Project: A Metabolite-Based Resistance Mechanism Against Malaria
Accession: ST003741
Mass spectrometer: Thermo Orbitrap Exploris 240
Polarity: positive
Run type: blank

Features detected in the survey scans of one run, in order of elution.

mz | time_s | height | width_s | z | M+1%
320.8630 | 511 | 1.7e4 | 4 | - | -
315.1771 | 511 | 1.6e4 | 18 | - | -
266.1510 | 511 | 1.5e4 | 10 | - | -
369.2966 | 511 | 1.5e4 | 15 | - | -
504.8455 | 511 | 1.5e4 | 4 | - | -
367.8474 | 511 | 1.4e4 | 8 | - | -
243.2789 | 511 | 1.3e4 | 9 | - | -
281.9037 | 511 | 1.2e4 | 4 | - | -
249.1091 | 511 | 1.1e4 | 6 | - | -
212.9438 | 512 | 5.9e4 | 91 | - | -
368.2189 | 512 | 5.6e4 | 7 | 1 | 21
296.8653 | 512 | 4.2e4 | 10 | - | -
349.8911 | 512 | 4.1e4 | 6 | - | -
393.2967 | 512 | 3.4e4 | 8 | - | -
240.9022 | 512 | 2.2e4 | 9 | - | -
162.9066 | 512 | 2.2e4 | 82 | - | -
243.9412 | 512 | 1.7e4 | 8 | - | -
456.8199 | 512 | 1.4e4 | 78 | - | -
201.0728 | 512 | 1.0e4 | 10 | - | -
832.2378 | 512 | 9.5e3 | 11 | - | -
72.0442 | 512 | 9.3e3 | 42 | - | -
107.9665 | 512 | 9.2e3 | 12 | - | -
524.8071 | 513 | 1.3e4 | 6 | - | -
459.8402 | 513 | 1.2e4 | 6 | - | -
211.9460 | 513 | 1.0e4 | 22 | - | -
178.0351 | 513 | 9.8e3 | 13 | - | -
189.0519 | 514 | 2.4e4 | 121 | - | -
455.8222 | 514 | 2.0e4 | 9 | - | -
391.8531 | 514 | 1.6e4 | 21 | - | -
169.1332 | 514 | 1.4e4 | 116 | - | -
390.8552 | 514 | 1.3e4 | 15 | - | -
352.3050 | 514 | 1.1e4 | 40 | - | -
445.7932 | 514 | 1.1e4 | 29 | - | -
186.9558 | 514 | 1.1e4 | 31 | - | -
71.0602 | 514 | 1.0e4 | 29 | - | -
480.3339 | 514 | 9.4e3 | 16 | - | -
131.1621 | 515 | 5.1e4 | 709 | - | -
210.1121 | 515 | 2.9e4 | 53 | - | -
387.8350 | 515 | 2.0e4 | 83 | - | -
303.8831 | 515 | 1.5e4 | 86 | - | -
233.0781 | 516 | 3.7e4 | 87 | - | -
186.1961 | 516 | 1.5e4 | 197 | - | -
358.2063 | 516 | 1.0e4 | 44 | - | -
388.8325 | 517 | 1.9e4 | 30 | - | -
177.1131 | 517 | 1.2e4 | 23 | - | -
100.9666 | 517 | 1.0e4 | 8 | - | -
315.1561 | 517 | 9.2e3 | 12 | - | -
324.8634 | 518 | 1.1e4 | 28 | - | -
168.1572 | 518 | 1.0e4 | 17 | - | -
365.3446 | 518 | 9.7e3 | 6 | - | -
157.1695 | 518 | 9.1e3 | 6 | - | -
360.8741 | 519 | 2.5e4 | 91 | - | -
215.9828 | 519 | 1.5e4 | 146 | - | -
362.8695 | 519 | 1.1e4 | 18 | - | -
323.8658 | 520 | 2.9e4 | 102 | - | -
321.1303 | 520 | 1.5e4 | 89 | - | -
446.7912 | 520 | 1.1e4 | 17 | - | -
186.1120 | 520 | 9.2e3 | 9 | - | -
182.9806 | 521 | 1.6e4 | 47 | - | -
323.8845 | 521 | 1.5e4 | 209 | - | -
151.9493 | 521 | 1.0e4 | 16 | - | -
377.3254 | 521 | 9.8e3 | 26 | - | -
511.8371 | 521 | 9.2e3 | 18 | - | -
112.0947 | 522 | 6.6e4 | 261 | - | -
98.0962 | 522 | 2.8e4 | 230 | - | -
224.1277 | 522 | 1.6e4 | 454 | - | -
310.2217 | 522 | 1.5e4 | 153 | - | -
332.3435 | 522 | 1.2e4 | 9 | - | -
173.1069 | 522 | 1.1e4 | 15 | - | -
497.4230 | 522 | 9.9e3 | 29 | - | -
331.1175 | 522 | 1.2e4 | 17 | - | -
608.3836 | 522 | 1.0e4 | 10 | - | -
156.1128 | 522 | 1.0e4 | 42 | - | -
464.3570 | 522 | 1.0e4 | 30 | - | -
370.2789 | 522 | 9.4e3 | 12 | - | -
193.9732 | 522 | 9.3e3 | 17 | - | -
173.1644 | 522 | 9.2e3 | 17 | - | -
207.1586 | 522 | 9.2e3 | 6 | - | -
90.9764 | 523 | 6.7e4 | 16 | - | -
292.8869 | 523 | 1.4e4 | 334 | - | -
453.3969 | 523 | 1.2e4 | 19 | - | -
185.1280 | 523 | 1.2e4 | 108 | - | -
274.1414 | 523 | 1.1e4 | 17 | - | -
185.9774 | 523 | 9.9e3 | 48 | - | -
60.0555 | 524 | 1.1e4 | 18 | - | -
381.3396 | 525 | 1.7e4 | 47 | - | -
173.1361 | 525 | 1.4e4 | 21 | - | -
143.9965 | 525 | 1.2e4 | 16 | - | -
426.3052 | 525 | 1.1e4 | 41 | - | -
454.3727 | 525 | 9.8e3 | 12 | - | -
389.2568 | 525 | 9.6e3 | 28 | - | -
351.8431 | 526 | 1.5e4 | 40 | - | -
157.1695 | 526 | 1.1e4 | 59 | - | -
436.3986 | 526 | 9.6e3 | 22 | - | -
253.1640 | 526 | 9.5e3 | 24 | - | -
309.9132 | 526 | 9.3e3 | 15 | - | -
285.9080 | 527 | 1.9e4 | 88 | - | -
109.0757 | 527 | 1.5e4 | 132 | - | -
345.2306 | 527 | 1.2e4 | 80 | - | -
73.0839 | 527 | 1.2e4 | 46 | - | -
